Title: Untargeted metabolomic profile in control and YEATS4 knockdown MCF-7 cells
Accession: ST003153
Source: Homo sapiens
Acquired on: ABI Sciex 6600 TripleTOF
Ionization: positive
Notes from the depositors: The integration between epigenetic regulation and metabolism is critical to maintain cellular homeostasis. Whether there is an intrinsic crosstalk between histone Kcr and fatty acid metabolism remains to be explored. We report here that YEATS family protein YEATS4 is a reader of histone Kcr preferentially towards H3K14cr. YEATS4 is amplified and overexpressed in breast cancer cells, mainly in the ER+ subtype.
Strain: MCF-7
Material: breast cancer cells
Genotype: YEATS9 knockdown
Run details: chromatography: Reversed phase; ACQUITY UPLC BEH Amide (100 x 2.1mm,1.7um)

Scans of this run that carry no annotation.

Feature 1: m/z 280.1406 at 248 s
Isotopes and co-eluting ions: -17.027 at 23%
262.189|125 202.055|208 200.082|125 175.089|83 150.034|875 149.029|545 131.055|83 120.083|999 103.057|83 98.976|83 91.053|42 87.057|125 80.987|42 61.011|42 59.062|125 58.076|42 57.074|167 41.025|42

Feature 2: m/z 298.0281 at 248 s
274.985|47 256.975|999 239.076|47 225.011|47 214.966|144 196.952|47 154.935|117 136.065|93 98.979|754 74.930|70

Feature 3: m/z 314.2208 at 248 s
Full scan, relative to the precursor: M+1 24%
283.952|138 256.984|138 214.962|138 200.976|206 169.139|275 137.074|69 136.067|69 133.087|138 125.927|69 103.041|69 98.976|275 89.091|69 85.035|69 84.082|69 72.084|206 70.065|999 66.007|69 52.020|69

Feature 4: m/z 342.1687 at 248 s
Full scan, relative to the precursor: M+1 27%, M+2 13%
319.171|120 301.154|918 284.125|180 283.143|150 240.997|224 215.963|90 214.960|90 210.060|60 188.070|120 170.053|999 153.025|396 152.062|364 140.043|120 124.048|90 98.980|120 86.100|90 59.061|316 56.967|120

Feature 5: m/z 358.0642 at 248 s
301.154|323 274.983|60 268.024|60 256.970|999 241.001|60 239.013|60 226.013|60 214.964|119 198.967|60 186.031|60 172.950|60 170.053|119 154.931|60 152.060|60 132.108|60 103.038|90 98.975|149 89.063|60

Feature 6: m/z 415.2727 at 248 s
415.278|115 357.111|115 328.238|173 298.189|115 289.055|115 286.040|115 256.981|513 243.050|173 231.176|115 214.962|115 211.147|288 185.095|999 183.158|230 161.854|58 157.101|518 86.099|651 70.064|230 60.049|115

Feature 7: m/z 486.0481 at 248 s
384.954|749 328.062|999 312.945|500 298.176|250 289.028|250 270.270|250 256.990|250 251.841|250 251.171|250 211.155|250 185.103|500 183.161|250 129.101|250 90.912|250 75.899|250 70.068|250 51.916|250 43.997|250

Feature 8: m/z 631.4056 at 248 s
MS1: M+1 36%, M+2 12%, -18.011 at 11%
631.397|999 486.053|59 399.243|59 328.052|30 277.974|30 270.838|30 267.723|30 253.161|30 246.019|30 213.937|30 197.838|30 180.046|30 143.947|30 140.879|30 139.064|30 136.026|30 89.099|30 49.008|30

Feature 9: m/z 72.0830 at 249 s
72.084|999 59.971|428 59.616|428 58.246|428 57.061|428 56.886|428 56.750|428 56.450|428 56.196|428 55.874|428 55.007|428 54.823|428 53.879|428 53.340|428 50.019|428 45.969|428 43.033|428 42.037|500

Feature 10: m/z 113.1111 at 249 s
96.085|666 95.034|333 81.054|333 80.049|333 70.068|999 68.052|333 58.942|285 56.966|285 55.958|333 55.052|333 53.007|285 50.898|285 50.057|285 46.041|285 44.036|285 43.029|333 42.036|666 41.031|333

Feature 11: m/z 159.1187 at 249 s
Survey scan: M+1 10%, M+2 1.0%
132.083|74 130.069|74 117.063|79 115.056|66 113.110|114 98.978|116 72.083|999 59.050|49 55.056|431 42.034|264

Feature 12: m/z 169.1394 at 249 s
134.066|149 132.085|149 130.072|149 121.089|223 117.059|223 115.059|223 107.068|149 98.975|149 96.044|999 91.054|149 77.040|149 72.084|556 68.050|149 59.052|74 57.070|74 55.056|298 54.902|74 42.034|223

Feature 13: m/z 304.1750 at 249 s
241.112|400 156.914|200 155.029|200 145.114|200 140.038|200 134.886|200 128.985|200 113.066|200 112.921|400 110.060|200 96.042|200 86.099|200 85.031|999 74.953|200 74.063|200 72.956|200 69.073|200 56.053|200

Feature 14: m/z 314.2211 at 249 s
200.976|200 199.905|200 199.000|200 197.131|400 193.924|200 183.072|200 169.147|599 158.086|200 150.062|200 145.092|200 142.989|200 137.049|400 102.961|200 98.979|400 72.083|400 70.067|999 67.892|200 48.936|200

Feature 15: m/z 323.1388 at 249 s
305.199|110 240.997|999 205.041|55 204.012|55 194.998|55 192.982|55 191.021|55 176.005|110 158.965|55 143.128|55 104.993|55 98.976|587 95.078|55 94.114|55 86.101|55 76.019|55 66.985|55 49.909|55

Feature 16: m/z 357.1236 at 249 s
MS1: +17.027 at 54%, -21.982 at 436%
357.119|999 298.058|338 256.027|508 240.999|338 228.033|338 223.998|338 186.985|169 185.072|169 145.133|169 140.978|169 136.070|169 103.055|169 98.976|508 89.106|169 86.096|338 74.079|169 72.085|169 67.985|169

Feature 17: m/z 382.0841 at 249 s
341.144|338 250.999|338 250.029|999 216.935|169 215.990|169 210.005|169 208.014|169 190.009|508 187.029|338 182.086|169 140.017|169 132.116|169 120.081|338 98.972|169 86.099|846 59.032|169 51.034|169 44.049|169

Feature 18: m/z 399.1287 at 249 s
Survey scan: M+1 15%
399.125|999 358.132|157 341.147|236 286.038|314 268.031|236 256.975|236 250.111|157 187.114|157 183.163|79 171.121|79 169.103|79 159.109|79 155.092|157 152.194|79 141.108|79 86.100|79 72.081|79 70.067|236

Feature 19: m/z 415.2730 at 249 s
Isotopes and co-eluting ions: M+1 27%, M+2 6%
415.269|144 397.266|96 369.278|96 357.124|144 328.238|302 298.198|96 270.053|192 256.977|192 244.028|96 243.056|144 231.179|192 211.159|240 185.099|489 183.156|240 157.101|884 92.920|48 86.099|999 70.070|380

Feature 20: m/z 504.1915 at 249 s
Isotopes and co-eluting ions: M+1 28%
504.193|999 384.155|102 373.099|154 339.063|102 309.286|102 242.126|102 230.963|51 218.093|51 213.128|51 208.831|51 185.101|154 183.152|51 157.098|51 152.090|51 138.964|51 120.080|51 86.096|102 70.068|51

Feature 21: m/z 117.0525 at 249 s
102.028|999 90.018|75 89.018|437 84.997|149 73.993|149 62.011|75 56.051|75 54.988|75 54.034|224 52.901|64 51.008|64 48.921|64 46.995|149 44.982|149 43.918|64 43.030|75 42.038|64 40.908|64

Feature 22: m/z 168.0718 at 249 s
165.793|111 150.057|167 122.090|888 121.089|278 120.083|999 106.067|111 105.067|278 104.059|223 103.058|564 95.052|111 94.067|223 93.074|111 79.057|167 67.059|56 59.075|56 58.065|278 51.020|56 42.027|56

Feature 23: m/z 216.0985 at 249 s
184.186|250 182.084|250 170.071|250 158.123|999 157.010|250 144.958|250 128.040|250 122.060|250 120.083|500 117.068|250 116.051|250 114.057|500 112.009|250 103.062|250 98.978|999 84.997|250 70.069|250 58.069|250

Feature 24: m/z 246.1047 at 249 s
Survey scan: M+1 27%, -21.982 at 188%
206.199|231 161.054|231 143.041|231 120.078|231 105.002|231 103.008|231 98.976|347 86.100|116 85.029|999 82.978|116 81.993|116 76.006|116 67.983|462 67.056|116 65.970|116 60.082|231 57.072|116 56.970|116

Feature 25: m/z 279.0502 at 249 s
201.052|148 149.027|999 98.982|59 57.071|136

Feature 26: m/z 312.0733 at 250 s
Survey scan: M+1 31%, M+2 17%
279.104|96 266.065|96 252.053|96 241.130|96 230.075|96 201.058|96 198.981|443 188.070|145 170.054|999 152.041|145 149.025|497 141.994|96 140.043|193 124.048|96 110.983|96 98.978|145 59.051|48 56.969|145

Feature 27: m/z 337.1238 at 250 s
278.278|400 208.982|400 206.048|400 204.040|400 182.090|999 170.060|400 159.000|400 154.095|799 132.104|400 122.076|200 114.041|200 109.071|200 98.979|200 97.089|200 86.062|200 78.986|200 61.010|200 56.968|200

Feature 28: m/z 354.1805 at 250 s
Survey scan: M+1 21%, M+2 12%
340.939|204 313.922|204 199.985|204 192.110|204 182.094|204 166.097|204 161.097|510 143.083|408 139.064|204 127.061|204 120.086|510 119.015|102 116.077|999 115.092|102 98.064|204 74.056|204 60.047|306 56.052|102

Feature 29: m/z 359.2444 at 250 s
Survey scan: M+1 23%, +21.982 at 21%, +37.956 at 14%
301.154|999 257.978|619 214.960|310 210.125|464 200.146|619 183.121|774 182.132|619 166.088|310 157.110|310 153.027|310 132.104|619 129.106|464 98.979|310 86.099|310 84.047|464 83.063|310 72.084|464 70.069|310

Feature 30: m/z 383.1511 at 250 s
342.230|666 323.137|666 301.144|999 270.071|666 257.983|666 190.009|666 182.132|333 167.059|333 132.106|333 124.895|333 110.095|333 108.916|333 107.010|333 94.049|333 86.092|333 70.058|333 68.891|333 57.071|333
